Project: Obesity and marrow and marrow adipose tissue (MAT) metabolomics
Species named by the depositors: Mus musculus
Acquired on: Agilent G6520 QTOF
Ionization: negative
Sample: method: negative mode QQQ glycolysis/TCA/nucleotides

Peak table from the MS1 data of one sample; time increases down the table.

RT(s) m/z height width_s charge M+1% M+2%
435 889.357 1.2e3 38 - - -
435 1110.871 1.1e3 8 - - -
435 683.505 1.0e3 42 - - -
436 1002.283 3.7e3 62 - - -
436 860.378 1.7e3 59 - - -
436 1151.175 1.5e3 14 - - -
436 208.937 1.2e3 35 - - -
436 913.670 1.1e3 9 - - -
436 801.420 1.1e3 41 - - -
437 739.468 3.6e3 56 - - -
437 978.293 1.5e3 64 - - -
437 168.079 1.1e3 20 - - -
437 1038.248 1.1e3 40 - - -
438 858.381 3.2e3 61 - - -
438 1064.240 1.8e3 45 - - -
438 861.500 1.7e3 36 - - -
438 975.299 1.6e3 65 - - -
438 917.338 1.3e3 13 - - -
439 249.037 2.9e3 16 - - -
439 888.362 1.3e3 49 - - -
439 629.662 1.1e3 34 - - -
439 803.417 1.1e3 9 - - -
439 704.497 1.0e3 15 - - -
440 274.795 2.6e3 55 - - -
440 269.981 2.3e3 26 - - -
440 1154.170 1.1e3 41 - - -
440 578.567 1.1e3 30 - - -
440 1128.866 1.1e3 9 - - -
441 332.754 2.3e3 47 - - -
441 861.379 1.0e3 28 - - -
441 1071.568 1.0e3 27 - - -
442 270.977 3.7e3 37 - - -
442 508.293 2.3e3 41 - - -
442 810.405 1.7e3 44 - - -
442 812.402 1.4e3 48 - - -
442 576.571 1.2e3 39 - - -
442 862.374 1.1e3 42 - - -
443 261.060 1.7e3 21 - - -
443 226.969 1.3e3 6 - - -
443 329.937 1.1e3 8 - - -
443 1153.170 1.1e3 7 - - -
443 737.640 1.1e3 35 - - -
443 832.396 1.0e3 22 - - -
444 298.994 2.4e3 10 - - -
444 511.295 2.3e3 21 - - -
444 863.495 1.6e3 37 - - -
444 525.274 1.5e3 18 - - -
444 193.003 1.4e3 14 - - -
444 113.036 1.4e3 26 - - -
444 283.084 1.3e3 10 - - -
444 509.289 1.1e3 19 - - -
444 505.813 1.0e3 29 - - -
445 271.980 1.6e3 20 - - -
445 865.493 1.3e3 38 - - -
445 563.773 1.3e3 37 - - -
445 911.514 1.3e3 13 - - -
445 327.941 1.2e3 32 - - -
445 795.600 1.2e3 11 - - -
445 511.749 1.1e3 26 - - -
446 539.255 4.2e3 8 1 36 -
446 666.362 3.1e3 22 1 51 -
446 204.944 2.6e3 4 - - -
446 214.022 2.6e3 30 - - -
446 308.796 1.6e3 4 - - -
446 561.772 1.6e3 11 - - -
446 445.856 1.3e3 37 - - -
446 619.732 1.2e3 20 - - -
446 387.900 1.0e3 15 - - -
447 248.840 3.3e3 4 - - -
447 316.810 2.8e3 4 - - -
447 206.941 2.1e3 5 - - -
447 163.994 1.0e3 4 - - -
448 318.956 4.0e3 5 - - -
448 282.979 3.8e3 4 - - -
448 258.851 3.5e3 5 - - -
448 256.854 3.3e3 8 - - -
448 340.937 3.0e3 4 - - -
448 373.010 2.7e3 4 - - -
448 627.378 2.6e3 9 1 50 -
448 361.227 2.5e3 9 - - -
448 430.971 2.4e3 4 - - -
448 160.063 2.4e3 7 - - -
448 161.996 2.3e3 29 - - -
448 114.025 1.7e3 6 - - -
448 126.022 1.6e3 7 - - -
448 199.071 1.5e3 6 - - -
449 419.019 3.8e3 4 - - -
449 307.006 3.7e3 4 - - -
449 310.913 3.6e3 4 - - -
449 151.005 3.5e3 5 - - -
449 283.042 3.5e3 4 - - -
449 166.951 3.0e3 5 - - -
449 365.041 2.2e3 4 - - -
449 144.969 2.2e3 6 - - -
449 312.906 2.2e3 4 - - -
450 250.972 4.3e3 5 - - -
450 274.931 4.2e3 4 - - -
450 190.998 3.9e3 5 - - -
450 87.010 3.6e3 7 - - -
450 216.973 3.4e3 5 - - -
450 161.000 3.3e3 8 - - -
450 334.954 3.2e3 5 - - -
450 357.019 3.2e3 6 - - -
450 441.000 3.1e3 6 - - -
450 137.037 3.0e3 7 - - -
450 253.033 3.0e3 5 - - -
450 417.038 2.8e3 5 - - -
450 252.959 2.5e3 4 - - -
450 332.891 2.1e3 4 - - -
450 117.056 2.1e3 8 - - -
450 162.997 1.6e3 6 - - -
450 73.031 1.6e3 4 - - -
450 200.891 1.4e3 10 - - -
450 407.284 1.2e3 6 - - -
451 116.038 4.5e3 9 - - -
451 174.057 4.2e3 8 - - -
451 358.998 4.0e3 7 - - -
451 233.005 3.8e3 7 - - -
451 356.936 2.1e3 5 - - -
451 125.024 1.3e3 4 - - -
451 959.690 1.2e3 5 - - -
452 236.068 1.7e3 11 - - -
452 613.358 1.6e3 9 - - -
452 110.074 1.2e3 29 - - -
452 528.897 1.2e3 9 - - -
452 657.869 1.1e3 7 - - -
453 234.007 1.6e3 8 - - -
453 795.764 1.4e3 5 - - -
453 671.843 1.4e3 6 - - -
454 305.083 3.5e3 6 - - -
454 279.063 3.2e3 7 - - -
454 314.025 2.9e3 7 - - -
454 207.978 2.1e3 10 - - -
454 313.942 1.5e3 5 - - -
454 777.782 1.1e3 5 - - -
455 255.984 1.8e3 8 - - -
455 354.016 1.5e3 6 - - -
455 576.817 1.3e3 14 - - -
455 843.747 1.2e3 5 - - -
455 480.006 1.0e3 8 - - -
456 187.994 3.8e3 10 - - -
456 588.844 2.2e3 11 - - -
456 292.044 1.4e3 7 - - -
456 508.779 1.4e3 26 - - -
456 640.837 1.3e3 8 - - -
456 621.327 1.2e3 7 - - -
457 133.052 1.8e3 18 - - -
457 470.781 1.5e3 9 - - -
457 900.666 1.3e3 12 - - -
457 752.791 1.3e3 7 - - -
457 970.671 1.2e3 6 - - -
457 999.643 1.2e3 5 - - -
458 334.899 2.2e3 7 - - -
458 664.755 1.8e3 15 - - -
458 950.625 1.6e3 7 - - -
458 944.637 1.4e3 7 - - -
458 990.644 1.4e3 7 - - -
458 1006.642 1.3e3 7 - - -
458 353.944 1.2e3 8 - - -
458 364.983 1.2e3 5 - - -
458 913.669 1.2e3 7 - - -
459 346.931 2.6e3 70 - - -
459 834.704 2.6e3 10 - - -
459 864.715 2.0e3 10 - - -
459 840.733 1.7e3 7 - - -
459 402.812 1.6e3 10 - - -
459 227.204 1.5e3 11 - - -
459 812.696 1.5e3 12 - - -
459 1134.611 1.5e3 9 - - -
459 1183.562 1.3e3 10 - - -
459 369.983 1.2e3 6 - - -
459 1126.588 1.2e3 9 - - -
460 874.682 2.0e3 8 - - -
460 860.698 1.6e3 4 - - -
460 828.699 1.5e3 6 - - -
460 518.862 1.4e3 10 - - -
460 1188.565 1.3e3 6 - - -
460 971.638 1.3e3 8 - - -
461 532.900 3.5e3 11 - - -
461 264.931 2.0e3 12 - - -
461 762.818 1.9e3 11 - - -
461 772.719 1.4e3 5 - - -
461 832.688 1.4e3 6 - - -
461 956.653 1.1e3 10 - - -
461 1057.604 1.1e3 13 - - -
462 980.649 2.1e3 12 - - -
462 662.818 1.8e3 10 - - -
462 566.794 1.8e3 11 - - -
462 534.874 1.6e3 5 - - -
462 953.626 1.6e3 13 1 92 -
462 200.892 1.5e3 5 - - -
462 1162.553 1.5e3 7 1 91 -
462 1010.609 1.4e3 10 - - -
462 838.690 1.4e3 13 - - -
462 1023.632 1.4e3 10 - - -
462 640.828 1.4e3 11 - - -
462 296.928 1.4e3 25 - - -
462 866.665 1.4e3 6 - - -
462 1136.585 1.3e3 6 - - -
462 446.901 1.2e3 13 - - -
462 152.941 1.2e3 9 - - -
463 970.659 1.7e3 7 - - -
463 828.677 1.6e3 6 - - -
463 837.681 1.5e3 10 - - -
463 895.662 1.4e3 24 - - -
463 1108.592 1.4e3 5 - - -
463 965.650 1.4e3 8 - - -
463 1016.630 1.3e3 9 - - -
463 1013.642 1.2e3 6 - - -
463 825.725 1.2e3 8 - - -
463 1176.600 1.2e3 8 - - -
463 977.640 1.1e3 8 - - -
464 622.755 2.7e3 11 - - -
464 670.760 2.4e3 9 - - -
464 411.993 2.4e3 65 - - -
464 846.657 1.8e3 12 - - -
464 826.713 1.8e3 8 - - -
464 114.057 1.8e3 18 - - -
464 452.897 1.7e3 17 - - -
464 195.054 1.6e3 17 - - -
464 1058.600 1.6e3 9 - - -
464 968.647 1.4e3 16 - - -
464 878.682 1.4e3 28 - - -
464 976.623 1.4e3 12 - - -
464 1178.572 1.4e3 8 - - -
464 1182.560 1.4e3 10 - - -
464 162.962 1.4e3 14 - - -
464 817.691 1.3e3 8 - - -
464 435.953 1.3e3 16 - - -
464 1060.602 1.3e3 14 - - -
464 644.807 1.3e3 9 - - -
464 928.640 1.3e3 15 - - -
465 662.753 2.6e3 10 - - -
465 470.860 1.9e3 79 - - -
465 606.799 1.8e3 11 - - -
465 508.856 1.6e3 8 - - -
465 917.657 1.6e3 29 - - -
465 1056.598 1.5e3 10 - - -
465 744.911 1.5e3 11 - - -
465 971.627 1.4e3 8 - - -
465 253.219 1.4e3 7 - - -
465 388.861 1.4e3 22 - - -
465 883.704 1.3e3 9 - - -
465 1122.580 1.3e3 18 - - -
465 1131.574 1.2e3 7 - - -
465 993.635 1.2e3 7 - - -
465 933.654 1.2e3 7 - - -
466 918.659 1.8e3 21 - - -
466 870.665 1.8e3 11 - - -
466 1192.576 1.6e3 14 - - -
466 883.685 1.5e3 22 - - -
466 958.650 1.5e3 25 - - -
466 886.666 1.5e3 24 - - -
466 984.631 1.4e3 8 - - -
466 1142.563 1.4e3 23 - - -
466 624.829 1.4e3 14 - - -
466 830.701 1.4e3 8 - - -
466 810.875 1.3e3 12 - - -
466 974.654 1.3e3 13 - - -
467 322.969 2.4e3 63 - - -
467 541.270 2.1e3 39 - - -
467 994.621 2.0e3 4 - - -
467 135.046 2.0e3 29 - - -
467 918.671 1.8e3 18 - - -
467 934.652 1.7e3 12 - - -
467 948.639 1.6e3 25 - - -
467 1014.636 1.5e3 15 - - -
467 988.676 1.4e3 10 - - -
467 956.671 1.4e3 11 - - -
467 1059.602 1.4e3 5 - - -
467 729.719 1.3e3 10 - - -
467 1003.617 1.3e3 9 - - -
468 444.984 2.1e3 55 - - -
468 802.725 1.8e3 23 - - -
468 720.862 1.7e3 38 - - -
468 1020.616 1.6e3 11 - - -
468 1070.637 1.6e3 8 - - -
468 1153.571 1.5e3 11 - - -
468 558.782 1.5e3 7 - - -
468 972.639 1.5e3 11 - - -
468 1018.625 1.5e3 11 - - -
468 926.661 1.4e3 8 - - -
468 1125.593 1.3e3 6 - - -
469 306.939 3.3e3 109 - - -
469 670.803 2.4e3 16 - - -
469 402.892 2.4e3 71 - - -
469 758.752 2.3e3 13 - - -
469 143.026 2.0e3 72 - - -
469 1164.537 2.0e3 10 - - -
469 937.659 1.7e3 15 - - -
469 720.945 1.6e3 40 - - -
469 916.687 1.6e3 4 - - -
469 976.643 1.6e3 17 - - -
469 1132.567 1.4e3 9 - - -
469 950.630 1.4e3 5 - - -
469 364.977 1.3e3 5 - - -
469 1094.606 1.3e3 8 - - -
469 1114.568 1.2e3 14 - - -
470 614.987 4.0e3 17 - - -
470 646.874 2.7e3 74 - - -
470 994.630 1.9e3 16 - - -
470 770.725 1.9e3 22 - - -
470 1194.567 1.6e3 14 - - -
470 576.908 1.6e3 65 - - -
470 404.890 1.6e3 105 - - -
470 947.637 1.5e3 14 - - -
470 436.867 1.5e3 35 - - -
470 1088.604 1.4e3 7 - - -
470 1119.589 1.3e3 6 - - -
470 801.709 1.3e3 7 - - -
470 822.686 1.3e3 12 - - -
470 1168.556 1.2e3 10 - - -
471 509.020 4.4e3 61 - - -
471 172.960 1.9e3 48 - - -
471 1100.591 1.6e3 25 - - -
471 900.660 1.4e3 14 - - -
471 1012.629 1.4e3 13 - - -
471 1129.579 1.2e3 27 - - -
472 580.906 3.0e3 74 - - -
472 758.748 2.6e3 18 - - -
472 704.914 2.1e3 23 - - -
472 1022.628 1.8e3 7 - - -
472 1082.590 1.7e3 20 1 80 -
472 752.840 1.7e3 8 - - -
472 914.655 1.6e3 22 - - -
472 566.898 1.5e3 16 - - -
472 369.983 1.5e3 63 - - -
472 1074.597 1.5e3 23 - - -
472 1090.589 1.5e3 22 - - -
472 832.687 1.5e3 19 - - -
472 1059.587 1.4e3 21 - - -
472 923.639 1.4e3 16 - - -
472 862.677 1.3e3 10 - - -
473 207.071 3.9e3 162 - - -
473 952.619 2.1e3 32 - - -
473 768.867 2.1e3 34 - - -
473 966.655 2.0e3 10 - - -
473 656.992 2.0e3 59 - - -
473 1072.605 1.9e3 26 - - -
473 576.747 1.8e3 25 - - -
473 840.717 1.8e3 26 - - -
473 1060.587 1.7e3 16 - - -
473 893.666 1.7e3 18 - - -
473 1029.607 1.7e3 19 - - -
473 552.947 1.6e3 33 - - -
473 493.996 1.6e3 38 - - -
473 1056.611 1.6e3 7 - - -
473 1153.575 1.6e3 18 - - -
473 931.674 1.5e3 23 - - -
473 1126.573 1.5e3 18 - - -
473 960.642 1.5e3 13 1 87 -
473 694.802 1.4e3 21 - - -
473 1148.568 1.4e3 18 - - -
473 1098.589 1.3e3 16 - - -
473 1170.552 1.3e3 17 - - -
473 1177.557 1.3e3 7 - - -
474 574.910 4.4e3 65 - - -
474 776.739 2.7e3 33 - - -
474 922.670 2.5e3 33 - - -
474 550.865 2.3e3 59 - - -
474 444.904 2.1e3 46 - - -
474 1104.599 2.0e3 7 - - -
474 1052.598 2.0e3 23 1 78 -
474 870.668 1.8e3 10 1 74 -
474 868.689 1.7e3 8 - - -
474 888.676 1.7e3 13 - - -
474 1128.606 1.7e3 17 - - -
474 1138.565 1.7e3 14 - - -
474 777.711 1.5e3 21 - - -
474 729.733 1.5e3 22 - - -
474 1107.584 1.4e3 25 - - -
474 938.661 1.4e3 18 - - -
474 969.650 1.3e3 23 - - -
474 760.702 1.2e3 7 - - -
474 1079.587 1.2e3 6 - - -
475 498.901 3.6e3 140 - - -
475 198.972 2.5e3 103 - - -
475 470.945 2.3e3 65 - - -
475 964.677 2.1e3 25 - - -
475 1030.624 1.9e3 30 - - -
475 811.695 1.8e3 30 - - -
475 1110.580 1.8e3 16 - - -
475 162.968 1.7e3 18 - - -
475 837.680 1.7e3 6 - - -
475 869.657 1.7e3 17 - - -
475 976.626 1.7e3 13 - - -
475 1174.535 1.6e3 15 - - -
475 1186.546 1.6e3 9 - - -
475 1043.617 1.5e3 20 - - -
475 1176.604 1.5e3 7 - - -
475 1136.583 1.4e3 5 - - -
475 1020.629 1.4e3 6 - - -
475 1098.575 1.3e3 13 - - -
476 494.907 2.3e3 87 - - -
476 1134.591 2.2e3 38 - - -
476 226.039 2.1e3 34 - - -
476 1002.607 2.0e3 21 - - -
476 728.874 2.0e3 60 - - -
476 484.979 2.0e3 25 - - -
476 990.635 1.9e3 14 1 63 -
